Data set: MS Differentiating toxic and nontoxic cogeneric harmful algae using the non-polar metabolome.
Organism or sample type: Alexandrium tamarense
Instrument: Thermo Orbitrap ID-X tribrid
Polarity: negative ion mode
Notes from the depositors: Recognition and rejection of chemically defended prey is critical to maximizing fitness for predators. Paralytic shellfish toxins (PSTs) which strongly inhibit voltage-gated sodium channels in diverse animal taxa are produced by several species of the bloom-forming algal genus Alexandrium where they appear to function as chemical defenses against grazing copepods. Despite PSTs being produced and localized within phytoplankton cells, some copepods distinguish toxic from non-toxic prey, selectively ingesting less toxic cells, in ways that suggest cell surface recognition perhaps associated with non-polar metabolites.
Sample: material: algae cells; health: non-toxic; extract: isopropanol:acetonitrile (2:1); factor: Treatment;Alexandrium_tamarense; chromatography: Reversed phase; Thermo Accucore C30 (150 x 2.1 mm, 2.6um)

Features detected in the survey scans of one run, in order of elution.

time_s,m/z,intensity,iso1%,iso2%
49,361.106,1.8e5,-,-
49,408.143,1.7e5,-,-
49,310.093,1.7e5,-,-
49,333.111,1.6e5,-,-
49,461.159,1.6e5,-,-
49,321.111,1.6e5,-,-
49,490.307,1.5e5,-,-
49,939.642,1.5e5,-,-
49,323.090,1.4e5,-,-
49,303.101,1.4e5,-,-
49,212.057,1.4e5,-,-
49,365.101,1.4e5,-,-
49,374.146,1.4e5,-,-
49,276.073,1.3e5,-,-
49,209.944,1.3e5,-,-
49,423.143,6.7e5,-,-
49,371.127,6.7e5,24,32
49,715.471,6.1e5,-,-
49,335.150,6.0e5,-,-
49,421.127,3.9e5,-,-
49,517.186,3.7e5,-,-
49,419.148,3.5e5,-,-
49,489.190,3.4e5,-,-
49,407.112,3.3e5,-,-
49,279.064,3.2e5,-,-
49,307.096,3.2e5,-,-
49,273.963,3.2e5,-,-
49,403.117,2.9e5,-,-
49,485.177,2.9e5,-,-
49,329.012,2.9e5,-,-
49,454.927,2.4e5,-,-
49,363.145,2.4e5,-,-
49,375.121,2.3e5,-,-
49,349.106,2.1e5,-,-
49,331.009,2.1e5,-,-
49,441.133,2.0e5,-,-
49,253.109,2.0e5,-,-
49,367.140,2.0e5,-,-
49,399.122,1.9e5,-,-
49,413.137,1.9e5,-,-
